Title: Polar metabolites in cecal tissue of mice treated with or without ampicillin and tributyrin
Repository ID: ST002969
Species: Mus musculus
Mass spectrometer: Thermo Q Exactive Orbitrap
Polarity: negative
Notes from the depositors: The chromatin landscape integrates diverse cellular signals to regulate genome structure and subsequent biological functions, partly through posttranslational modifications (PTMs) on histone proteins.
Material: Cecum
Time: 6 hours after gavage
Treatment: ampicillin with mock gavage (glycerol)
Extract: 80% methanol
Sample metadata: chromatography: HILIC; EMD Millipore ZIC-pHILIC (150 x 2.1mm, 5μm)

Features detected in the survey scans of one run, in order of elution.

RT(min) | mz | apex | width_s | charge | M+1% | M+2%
18.91 | 470.834 | 1.3e5 | 12 | 1 | 9 | 22
18.91 | 442.839 | 1.2e5 | 12 | 1 | 5 | 22
18.91 | 538.822 | 1.1e5 | 10 | 1 | 8 | 23
18.91 | 508.811 | 7.5e4 | 10 | - | - | -
18.91 | 510.827 | 6.7e4 | 10 | 1 | 8 | 21
18.91 | 478.801 | 6.5e4 | 10 | - | - | -
18.91 | 480.817 | 6.3e4 | 10 | - | - | -
18.91 | 472.850 | 6.3e4 | 12 | - | - | -
18.91 | 622.784 | 6.0e4 | 10 | - | - | -
18.91 | 500.845 | 5.1e4 | 12 | 1 | 12 | -
18.93 | 236.939 | 4.2e5 | 15 | - | - | -
18.93 | 264.934 | 3.9e5 | 15 | - | - | -
18.93 | 204.913 | 1.9e5 | 15 | - | - | -
18.93 | 356.862 | 1.1e5 | 12 | - | - | -
18.93 | 358.878 | 9.6e4 | 12 | - | - | -
18.93 | 182.931 | 8.0e4 | 13 | - | - | -
18.93 | 388.888 | 6.1e4 | 12 | - | - | -
18.93 | 328.867 | 5.4e4 | 10 | - | - | -
18.93 | 208.927 | 4.8e4 | 17 | - | - | -
18.93 | 213.002 | 4.7e4 | 31 | - | - | -
18.94 | 454.861 | 1.6e5 | 13 | 1 | 8 | 15
18.94 | 484.871 | 8.7e4 | 12 | 1 | 8 | 19
18.94 | 456.876 | 8.4e4 | 13 | 1 | 7 | 15
18.94 | 606.810 | 7.6e4 | 12 | 1 | 8 | 21
18.94 | 578.816 | 4.8e4 | 12 | 1 | 10 | 23
18.94 | 576.799 | 4.7e4 | 12 | - | - | -
18.97 | 302.911 | 4.8e5 | 15 | 1 | 7 | 8
18.97 | 84.009 | 4.1e5 | 44 | - | - | -
18.97 | 274.916 | 3.9e5 | 15 | - | - | -
18.97 | 304.927 | 2.2e5 | 13 | - | - | -
18.97 | 332.922 | 2.1e5 | 13 | - | - | -
18.97 | 272.901 | 1.9e5 | 15 | - | - | -
18.97 | 342.904 | 1.6e5 | 13 | - | - | -
18.97 | 244.906 | 8.8e4 | 15 | - | - | -
18.97 | 522.848 | 1.7e5 | 12 | 1 | 7 | 14
18.97 | 590.836 | 1.2e5 | 10 | 1 | 7 | 18
18.97 | 494.853 | 9.1e4 | 12 | 1 | 10 | 14
18.97 | 464.842 | 9.1e4 | 12 | 1 | 6 | 15
18.97 | 492.838 | 8.9e4 | 12 | 1 | 8 | 14
18.97 | 462.827 | 8.7e4 | 12 | 1 | 6 | 14
18.97 | 562.841 | 7.0e4 | 12 | 1 | 10 | 15
18.97 | 560.825 | 6.9e4 | 10 | 1 | 7 | -
18.97 | 532.830 | 6.0e4 | 10 | 1 | 8 | 14
18.97 | 530.814 | 5.3e4 | 13 | - | - | -
18.97 | 552.858 | 5.1e4 | 12 | - | - | -
19.00 | 73.001 | 2.8e5 | 29 | - | - | -
19.00 | 88.041 | 1.5e5 | 242 | - | - | -
19.00 | 112.946 | 1.5e5 | 19 | - | - | -
19.00 | 370.899 | 1.3e5 | 15 | - | - | -
19.00 | 157.012 | 6.3e4 | 23 | - | - | -
19.00 | 400.909 | 6.3e4 | 12 | - | - | -
19.00 | 380.880 | 4.6e4 | 12 | - | - | -
19.00 | 440.902 | 1.2e5 | 15 | 1 | 8 | 7
19.00 | 658.823 | 6.2e4 | 12 | 1 | 8 | 16
19.03 | 340.888 | 1.5e5 | 15 | - | - | -
19.03 | 312.893 | 9.6e4 | 13 | - | - | -
19.03 | 258.992 | 8.3e4 | 19 | - | - | -
19.03 | 372.914 | 8.2e4 | 15 | - | - | -
19.03 | 280.989 | 6.9e4 | 21 | - | - | -
19.03 | 408.875 | 5.9e4 | 12 | - | - | -
19.03 | 221.969 | 5.2e4 | 19 | - | - | -
19.04 | 506.874 | 2.3e5 | 13 | 1 | 8 | 8
19.04 | 574.862 | 2.1e5 | 13 | 1 | 9 | 7
19.04 | 438.887 | 1.7e5 | 11 | 1 | 9 | 9
19.04 | 468.897 | 1.5e5 | 15 | 1 | 7 | -
19.04 | 478.879 | 1.5e5 | 15 | 1 | 9 | -
19.04 | 448.869 | 1.5e5 | 13 | 1 | 5 | 6
19.04 | 476.863 | 1.4e5 | 13 | 1 | 8 | 7
19.04 | 446.853 | 1.4e5 | 13 | 1 | 6 | -
19.04 | 546.867 | 1.1e5 | 13 | - | - | -
19.04 | 544.851 | 1.1e5 | 13 | 1 | 8 | -
19.04 | 642.850 | 1.1e5 | 15 | 1 | 8 | 9
19.04 | 536.885 | 9.9e4 | 15 | 1 | 9 | 11
19.04 | 516.856 | 9.6e4 | 13 | - | - | -
19.04 | 486.846 | 6.6e4 | 13 | 1 | 8 | -
19.04 | 614.855 | 6.3e4 | 13 | - | - | -
19.04 | 508.890 | 5.7e4 | 13 | - | - | -
19.04 | 710.837 | 5.0e4 | 13 | - | - | -
19.04 | 484.830 | 4.7e4 | 13 | - | - | -
19.06 | 128.981 | 2.6e5 | 33 | - | - | -
19.06 | 73.002 | 2.4e5 | 15 | - | - | -
19.06 | 68.996 | 1.1e5 | 29 | - | - | -
19.06 | 220.954 | 6.9e4 | 19 | - | - | -
19.06 | 124.983 | 6.1e4 | 23 | - | - | -
19.07 | 514.840 | 9.2e4 | 13 | 1 | 7 | 6
19.07 | 612.839 | 6.9e4 | 11 | 1 | 11 | -
19.07 | 582.828 | 6.8e4 | 13 | 1 | 10 | -
19.07 | 584.844 | 5.9e4 | 13 | - | - | -
19.07 | 554.833 | 5.3e4 | 13 | - | - | -
19.07 | 552.818 | 4.6e4 | 11 | 1 | 13 | -
19.09 | 80.012 | 3.6e5 | 27 | - | - | -
19.09 | 384.935 | 2.5e5 | 17 | - | - | -
19.09 | 113.025 | 1.9e5 | 27 | - | - | -
19.09 | 392.902 | 1.2e5 | 17 | - | - | -
19.09 | 364.907 | 9.7e4 | 19 | - | - | -
19.09 | 166.957 | 8.4e4 | 27 | - | - | -
19.09 | 362.891 | 7.3e4 | 19 | - | - | -
19.09 | 424.928 | 6.9e4 | 19 | - | - | -
19.09 | 112.948 | 6.7e4 | 8 | - | - | -
19.13 | 354.925 | 4.7e5 | 17 | - | - | -
19.13 | 256.927 | 4.5e5 | 19 | 1 | 5 | -
19.13 | 324.914 | 4.0e5 | 17 | - | - | -
19.13 | 168.973 | 2.2e5 | 25 | - | - | -
19.13 | 112.830 | 5.1e4 | 15 | - | - | -
19.13 | 452.923 | 3.8e5 | 17 | 1 | 9 | 3
19.13 | 558.888 | 3.6e5 | 17 | 1 | 10 | -
19.13 | 462.905 | 3.3e5 | 17 | 1 | 7 | 3
19.13 | 460.890 | 3.2e5 | 17 | 1 | 7 | -
19.13 | 530.893 | 2.4e5 | 17 | 1 | 8 | 3
19.13 | 520.911 | 2.4e5 | 17 | 1 | 9 | 4
19.13 | 528.877 | 2.2e5 | 17 | 1 | 10 | -
19.13 | 500.882 | 1.7e5 | 17 | 1 | 7 | 4
19.13 | 498.866 | 1.6e5 | 17 | 1 | 8 | -
19.13 | 492.916 | 1.4e5 | 17 | 1 | 7 | -
19.13 | 470.871 | 1.1e5 | 17 | 1 | 6 | -
19.13 | 568.870 | 1.0e5 | 17 | 1 | 10 | -
19.13 | 538.859 | 7.2e4 | 17 | 1 | 9 | -
19.16 | 326.930 | 4.1e5 | 19 | - | - | -
19.16 | 102.957 | 1.9e5 | 31 | - | - | -
19.16 | 228.932 | 1.7e5 | 19 | - | - | -
19.16 | 394.917 | 1.4e5 | 17 | - | - | -
19.16 | 422.912 | 1.2e5 | 17 | - | - | -
19.16 | 230.530 | 1.1e5 | 15 | - | - | -
19.16 | 86.995 | 8.3e4 | 25 | - | - | -
19.16 | 127.015 | 7.9e4 | 216 | - | - | -
19.16 | 317.951 | 5.9e4 | 17 | - | - | -
19.16 | 626.875 | 1.8e5 | 19 | 1 | 11 | 5
19.16 | 596.865 | 1.1e5 | 19 | - | - | -
19.16 | 566.854 | 1.1e5 | 23 | 1 | 17 | -
19.16 | 598.881 | 1.1e5 | 17 | 1 | 9 | -
19.16 | 694.863 | 8.3e4 | 27 | 1 | 11 | -
19.16 | 468.856 | 7.9e4 | 17 | 1 | 8 | -
19.16 | 536.843 | 7.4e4 | 17 | - | - | -
19.16 | 634.842 | 6.1e4 | 29 | - | - | -
19.16 | 664.853 | 5.7e4 | 27 | 1 | 18 | -
19.16 | 588.898 | 5.3e4 | 17 | 1 | 11 | -
19.16 | 604.831 | 5.2e4 | 27 | - | - | -
19.16 | 462.067 | 5.2e4 | 15 | 1 | 15 | -
19.19 | 150.963 | 3.3e5 | 27 | - | - | -
19.19 | 122.968 | 3.1e5 | 25 | - | - | -
19.19 | 213.086 | 2.7e5 | 23 | - | - | -
19.19 | 162.960 | 2.5e5 | 21 | - | - | -
19.19 | 356.940 | 2.5e5 | 17 | - | - | -
19.19 | 296.919 | 2.4e5 | 17 | - | - | -
19.19 | 144.976 | 9.6e4 | 36 | - | - | -
19.19 | 140.978 | 8.4e4 | 25 | - | - | -
19.19 | 254.926 | 7.1e4 | 25 | - | - | -
19.19 | 334.896 | 5.2e4 | 13 | - | - | -
19.19 | 104.954 | 4.8e4 | 31 | - | - | -
19.20 | 762.851 | 4.5e4 | 29 | - | - | -
19.22 | 188.939 | 3.0e5 | 25 | - | - | -
19.22 | 219.953 | 1.5e5 | 21 | - | - | -
19.22 | 294.904 | 8.0e4 | 19 | - | - | -
19.22 | 206.950 | 5.9e4 | 23 | - | - | -
19.22 | 184.968 | 5.2e4 | 29 | - | - | -
19.25 | 122.025 | 1.2e5 | 131 | - | - | -
19.25 | 104.036 | 8.4e4 | 66 | - | - | -
19.29 | 153.113 | 1.1e5 | 23 | - | - | -
19.32 | 112.947 | 8.8e4 | 11 | - | - | -
19.35 | 106.041 | 2.0e5 | 15 | - | - | -
19.45 | 123.902 | 7.8e4 | 27 | - | - | -
19.48 | 306.077 | 6.1e4 | 187 | - | - | -
19.54 | 103.999 | 8.3e4 | 19 | - | - | -
19.54 | 145.014 | 6.2e4 | 35 | - | - | -
19.57 | 183.113 | 2.7e5 | 23 | - | - | -
19.57 | 131.083 | 2.2e5 | 25 | 1 | 7 | -
19.61 | 175.025 | 7.5e4 | 72 | - | - | -
19.64 | 241.092 | 2.8e5 | 23 | 1 | 8 | -
19.64 | 195.051 | 1.7e5 | 41 | 1 | 8 | -
19.64 | 170.021 | 1.2e5 | 150 | - | - | -
19.64 | 71.014 | 4.9e4 | 45 | - | - | -
19.68 | 579.028 | 3.7e5 | 16 | 1 | 18 | 8
19.68 | 601.010 | 4.8e4 | 18 | 1 | 18 | -
19.70 | 147.030 | 1.3e5 | 77 | - | - | -
19.70 | 85.030 | 5.9e4 | 61 | - | - | -
19.74 | 129.019 | 2.0e5 | 61 | - | - | -
19.74 | 73.001 | 8.3e4 | 24 | - | - | -
19.74 | 323.146 | 7.3e4 | 21 | - | - | -
19.80 | 128.960 | 2.5e5 | 331 | - | - | -
19.80 | 124.007 | 2.3e5 | 8 | - | - | -
19.80 | 133.014 | 1.6e5 | 41 | - | - | -
19.87 | 97.012 | 1.3e5 | 27 | - | - | -
19.93 | 107.036 | 5.2e4 | 8 | - | - | -
19.93 | 129.014 | 4.8e4 | 368 | - | - | -
19.96 | 117.929 | 1.2e5 | 33 | - | - | -
19.96 | 240.871 | 7.1e4 | 22 | - | - | -
20.00 | 112.052 | 2.9e5 | 55 | - | - | -
20.00 | 237.871 | 4.9e4 | 22 | - | - | -
20.03 | 238.870 | 4.8e4 | 24 | - | - | -
20.03 | 61.008 | 4.5e4 | 12 | - | - | -
20.13 | 103.040 | 9.4e4 | 37 | - | - | -
20.19 | 84.009 | 4.1e5 | 462 | 1 | 4 | -
20.23 | 94.981 | 1.1e5 | 303 | - | - | -
20.26 | 62.997 | 1.5e5 | 505 | - | - | -
20.29 | 164.960 | 1.3e5 | 20 | - | - | -
20.29 | 234.924 | 5.2e4 | 287 | - | - | -
20.39 | 104.036 | 7.7e4 | 36 | - | - | -
20.43 | 254.926 | 6.7e4 | 178 | - | - | -
20.43 | 270.900 | 4.7e4 | 174 | - | - | -
20.46 | 111.009 | 7.7e4 | 87 | - | - | -
20.49 | 124.007 | 5.6e4 | 121 | - | - | -
20.52 | 73.002 | 6.3e4 | 8 | - | - | -
20.59 | 117.929 | 1.9e5 | 107 | 1 | 9 | -
20.59 | 195.906 | 8.8e4 | 87 | 1 | 15 | -
20.59 | 118.927 | 5.0e4 | 59 | - | - | -
20.66 | 114.934 | 1.0e5 | 83 | - | - | -
20.69 | 134.895 | 7.3e4 | 87 | - | - | -
20.69 | 130.984 | 7.2e4 | 75 | - | - | -
20.72 | 106.041 | 2.4e5 | 10 | - | - | -
20.72 | 164.957 | 2.2e5 | 301 | - | - | -
20.79 | 115.040 | 8.9e4 | 77 | - | - | -
20.82 | 103.040 | 1.0e5 | 55 | - | - | -
20.85 | 109.041 | 1.9e5 | 42 | 1 | 6 | -
20.92 | 104.036 | 8.0e4 | 214 | - | - | -
21.02 | 73.002 | 5.5e4 | 6 | - | - | -
21.02 | 107.036 | 4.6e4 | 8 | - | - | -
21.09 | 73.001 | 7.4e4 | 56 | - | - | -
21.09 | 118.927 | 4.9e4 | 79 | - | - | -
21.28 | 109.041 | 1.7e5 | 30 | - | - | -
21.42 | 146.046 | 5.2e4 | 77 | - | - | -
21.48 | 165.019 | 1.5e5 | 454 | - | - | -
21.52 | 90.028 | 1.4e5 | 103 | - | - | -
21.52 | 130.984 | 8.5e4 | 46 | - | - | -
21.62 | 112.937 | 1.1e5 | 10 | - | - | -
21.62 | 107.036 | 7.4e4 | 10 | - | - | -
21.65 | 106.041 | 2.2e5 | 24 | - | - | -
21.75 | 146.961 | 7.4e4 | 129 | - | - | -
21.75 | 115.040 | 7.4e4 | 14 | - | - | -
21.78 | 143.916 | 1.3e5 | 54 | - | - | -
21.81 | 109.041 | 2.0e5 | 32 | - | - | -
21.81 | 181.072 | 4.5e4 | 501 | - | - | -
21.95 | 73.001 | 7.4e4 | 24 | - | - | -
21.98 | 115.040 | 8.7e4 | 185 | - | - | -
22.01 | 109.041 | 1.8e5 | 16 | - | - | -
22.11 | 129.019 | 8.5e4 | 38 | - | - | -
22.18 | 117.929 | 1.0e5 | 16 | - | - | -
22.21 | 118.051 | 1.0e5 | 179 | - | - | -
22.24 | 127.015 | 6.9e4 | 147 | - | - | -
22.24 | 73.001 | 6.7e4 | 8 | - | - | -
22.44 | 117.929 | 1.0e5 | 8 | - | - | -
22.44 | 116.035 | 6.7e4 | 28 | - | - | -
22.51 | 130.984 | 8.9e4 | 67 | - | - | -
22.54 | 90.028 | 1.2e5 | 22 | - | - | -
22.57 | 238.892 | 4.9e4 | 24 | - | - | -
22.61 | 106.041 | 1.6e5 | 16 | - | - | -
22.67 | 112.052 | 2.1e5 | 220 | - | - | -
22.67 | 73.001 | 7.0e4 | 26 | - | - | -
22.81 | 116.035 | 7.5e4 | 75 | - | - | -
22.84 | 73.002 | 6.7e4 | 14 | - | - | -
22.97 | 122.988 | 8.6e4 | 135 | - | - | -
22.97 | 107.036 | 6.5e4 | 8 | - | - | -
23.00 | 106.041 | 2.0e5 | 8 | - | - | -
23.04 | 130.984 | 1.0e5 | 52 | - | - | -
23.04 | 121.030 | 9.3e4 | 73 | - | - | -
23.04 | 73.001 | 6.3e4 | 10 | - | - | -
23.07 | 122.025 | 1.2e5 | 212 | - | - | -
23.40 | 146.961 | 9.2e4 | 131 | - | - | -
23.63 | 103.040 | 1.1e5 | 75 | - | - | -
23.77 | 90.028 | 1.2e5 | 270 | - | - | -
23.77 | 121.030 | 9.2e4 | 36 | - | - | -
23.80 | 106.041 | 1.9e5 | 8 | - | - | -
23.80 | 107.036 | 6.6e4 | 8 | - | - | -
23.83 | 130.051 | 7.2e4 | 79 | - | - | -
23.83 | 73.001 | 7.2e4 | 70 | - | - | -
23.93 | 103.040 | 1.1e5 | 36 | - | - | -
24.03 | 118.966 | 5.6e4 | 260 | - | - | -
24.23 | 159.979 | 7.8e4 | 409 | - | - | -
24.43 | 130.984 | 1.1e5 | 123 | - | - | -
24.43 | 103.040 | 1.0e5 | 50 | - | - | -
24.43 | 73.002 | 6.9e4 | 8 | - | - | -
24.53 | 160.976 | 8.9e4 | 397 | - | - | -
24.53 | 121.030 | 8.7e4 | 113 | - | - | -
24.59 | 146.961 | 9.9e4 | 181 | - | - | -
24.59 | 146.046 | 7.0e4 | 363 | - | - | -
24.69 | 73.002 | 6.1e4 | 12 | - | - | -
24.73 | 106.041 | 1.9e5 | 16 | - | - | -
24.73 | 107.036 | 6.8e4 | 8 | - | - | -
24.86 | 95.025 | 6.9e4 | 650 | - | - | -
24.89 | 174.956 | 2.5e5 | 401 | - | - | -
24.89 | 104.036 | 6.8e4 | 58 | - | - | -
24.92 | 226.966 | 1.2e5 | 401 | - | - | -
24.92 | 127.015 | 7.2e4 | 203 | - | - | -
24.96 | 256.086 | 7.8e4 | 522 | - | - | -
24.99 | 115.040 | 8.5e4 | 20 | - | - | -
25.15 | 73.002 | 6.9e4 | 16 | - | - | -
25.19 | 118.966 | 5.1e4 | 153 | - | - | -
25.22 | 145.062 | 6.2e4 | 117 | - | - | -
25.32 | 98.025 | 1.1e5 | 161 | - | - | -
25.32 | 125.036 | 7.3e4 | 381 | - | - | -
25.39 | 104.036 | 6.3e4 | 119 | - | - | -
25.39 | 228.960 | 5.3e4 | 212 | - | - | -
25.42 | 118.051 | 8.7e4 | 125 | - | - | -
25.42 | 73.002 | 6.6e4 | 12 | - | - | -
25.49 | 128.960 | 1.7e5 | 48 | - | - | -
25.49 | 143.916 | 5.4e4 | 99 | - | - | -
25.68 | 115.040 | 7.9e4 | 32 | - | - | -
25.85 | 106.041 | 2.4e5 | 14 | - | - | -
25.85 | 107.036 | 7.6e4 | 12 | - | - | -
25.85 | 136.052 | 5.1e4 | 205 | - | - | -
25.92 | 103.040 | 1.1e5 | 50 | - | - | -
25.92 | 130.984 | 9.8e4 | 81 | - | - | -
26.02 | 73.001 | 6.6e4 | 22 | - | - | -
26.11 | 150.983 | 3.1e5 | 280 | - | - | -
26.11 | 100.004 | 7.1e4 | 627 | - | - | -
26.11 | 94.993 | 6.9e4 | 225 | - | - | -
26.15 | 122.988 | 1.3e5 | 240 | - | - | -
26.18 | 130.051 | 6.6e4 | 159 | - | - | -
26.25 | 178.978 | 4.5e5 | 278 | - | - | -
26.25 | 128.960 | 2.0e5 | 50 | - | - | -
26.28 | 107.036 | 7.3e4 | 8 | - | - | -
26.31 | 112.052 | 1.9e5 | 16 | - | - | -
26.31 | 121.030 | 7.7e4 | 10 | - | - | -
26.41 | 206.973 | 1.3e5 | 242 | - | - | -
26.48 | 116.035 | 8.2e4 | 207 | - | - | -
26.48 | 73.001 | 6.5e4 | 20 | - | - | -
26.61 | 103.040 | 1.0e5 | 44 | - | - | -
26.64 | 73.002 | 6.6e4 | 10 | - | - | -
26.74 | 73.001 | 6.3e4 | 8 | - | - | -
26.78 | 129.056 | 5.4e4 | 341 | - | - | -
26.88 | 62.997 | 1.4e5 | 256 | - | - | -
26.91 | 115.040 | 9.1e4 | 83 | - | - | -
26.91 | 338.197 | 6.1e4 | 18 | 1 | 28 | -
27.01 | 128.960 | 1.6e5 | 60 | - | - | -
27.04 | 149.994 | 4.6e4 | 6 | - | - | -
27.07 | 122.988 | 9.4e4 | 36 | - | - | -
27.14 | 61.008 | 5.0e4 | 12 | - | - | -
27.14 | 149.994 | 4.9e4 | 18 | - | - | -
27.21 | 90.010 | 9.9e4 | 20 | - | - | -
27.21 | 73.001 | 7.7e4 | 22 | - | - | -
27.27 | 60.978 | 6.1e4 | 8 | - | - | -
27.31 | 112.052 | 3.1e5 | 48 | - | - | -
27.31 | 73.002 | 4.8e4 | 10 | - | - | -
27.34 | 61.008 | 6.9e4 | 10 | - | - | -
27.37 | 60.977 | 6.6e4 | 10 | - | - | -
27.41 | 61.008 | 6.9e4 | 8 | - | - | -
27.47 | 61.008 | 6.0e4 | 8 | - | - | -
27.64 | 112.052 | 3.8e5 | 16 | - | - | -
27.64 | 94.981 | 1.8e5 | 54 | - | - | -
27.64 | 123.902 | 1.1e5 | 62 | - | - | -
27.67 | 61.008 | 8.6e4 | 12 | - | - | -
27.67 | 190.955 | 5.4e4 | 101 | - | - | -
27.71 | 65.998 | 7.7e4 | 8 | - | - | -
27.71 | 65.014 | 4.9e4 | 10 | - | - | -
27.71 | 136.052 | 4.7e4 | 38 | - | - | -
27.74 | 121.030 | 9.8e4 | 95 | - | - | -
27.74 | 60.977 | 8.0e4 | 24 | - | - | -
27.84 | 130.087 | 1.0e5 | 38 | - | - | -
27.84 | 61.008 | 8.9e4 | 8 | - | - | -
27.84 | 91.030 | 4.4e4 | 40 | - | - | -
27.87 | 114.936 | 1.0e5 | 42 | - | - | -
27.87 | 102.056 | 1.0e5 | 36 | - | - | -
27.90 | 123.902 | 1.0e5 | 40 | - | - | -
27.94 | 61.008 | 1.0e5 | 8 | - | - | -
27.94 | 172.958 | 8.4e4 | 115 | - | - | -
27.97 | 94.981 | 1.9e5 | 8 | - | - | -
28.00 | 73.001 | 1.1e5 | 14 | - | - | -
28.07 | 109.041 | 3.0e5 | 367 | - | - | -
28.07 | 145.052 | 1.4e5 | 8 | - | - | -
28.07 | 121.030 | 9.5e4 | 24 | - | - | -
28.07 | 107.045 | 7.0e4 | 20 | - | - | -
28.07 | 121.052 | 6.4e4 | 8 | - | - | -
28.07 | 124.052 | 5.3e4 | 8 | - | - | -
28.07 | 148.052 | 5.0e4 | 20 | - | - | -
28.10 | 61.008 | 1.1e5 | 12 | - | - | -
28.14 | 149.995 | 5.6e4 | 14 | - | - | -
28.14 | 206.929 | 4.5e4 | 99 | - | - | -
28.17 | 60.977 | 1.2e5 | 18 | - | - | -
28.20 | 61.009 | 1.3e5 | 8 | - | - | -
28.30 | 60.977 | 1.3e5 | 28 | - | - | -
28.40 | 73.001 | 1.4e5 | 22 | - | - | -
28.43 | 114.936 | 8.0e4 | 8 | - | - | -
28.50 | 61.008 | 1.4e5 | 6 | - | - | -
28.56 | 92.026 | 1.1e5 | 16 | - | - | -
28.56 | 145.052 | 1.1e5 | 28 | - | - | -
28.56 | 91.030 | 7.3e4 | 10 | - | - | -
28.56 | 65.014 | 7.2e4 | 16 | - | - | -
28.56 | 149.995 | 6.8e4 | 26 | - | - | -
28.56 | 66.010 | 5.9e4 | 8 | - | - | -
28.56 | 130.041 | 5.1e4 | 43 | - | - | -
28.56 | 163.063 | 4.5e4 | 14 | - | - | -
28.63 | 114.936 | 5.4e4 | 6 | - | - | -
28.69 | 99.020 | 5.9e4 | 51 | - | - | -
28.73 | 134.047 | 3.1e5 | 12 | - | - | -
28.73 | 73.002 | 1.5e5 | 10 | - | - | -
28.79 | 114.936 | 6.7e4 | 10 | - | - | -
28.86 | 123.056 | 6.1e4 | 61 | - | - | -
28.89 | 73.001 | 1.6e5 | 24 | - | - | -
28.92 | 60.977 | 1.5e5 | 14 | - | - | -
28.96 | 61.008 | 1.5e5 | 14 | - | - | -
28.99 | 102.056 | 2.0e5 | 63 | - | - | -
28.99 | 60.977 | 1.5e5 | 12 | - | - | -
29.09 | 116.072 | 1.2e5 | 107 | - | - | -
29.09 | 114.936 | 9.4e4 | 18 | - | - | -
29.15 | 61.009 | 1.4e5 | 14 | - | - | -
29.15 | 136.052 | 6.9e4 | 41 | - | - | -
29.19 | 111.009 | 5.2e4 | 55 | - | - | -
29.28 | 107.036 | 3.7e5 | 8 | - | - | -
29.28 | 109.041 | 3.1e5 | 41 | - | - | -
29.28 | 132.057 | 1.7e5 | 8 | - | - | -
29.28 | 145.052 | 1.6e5 | 6 | - | - | -
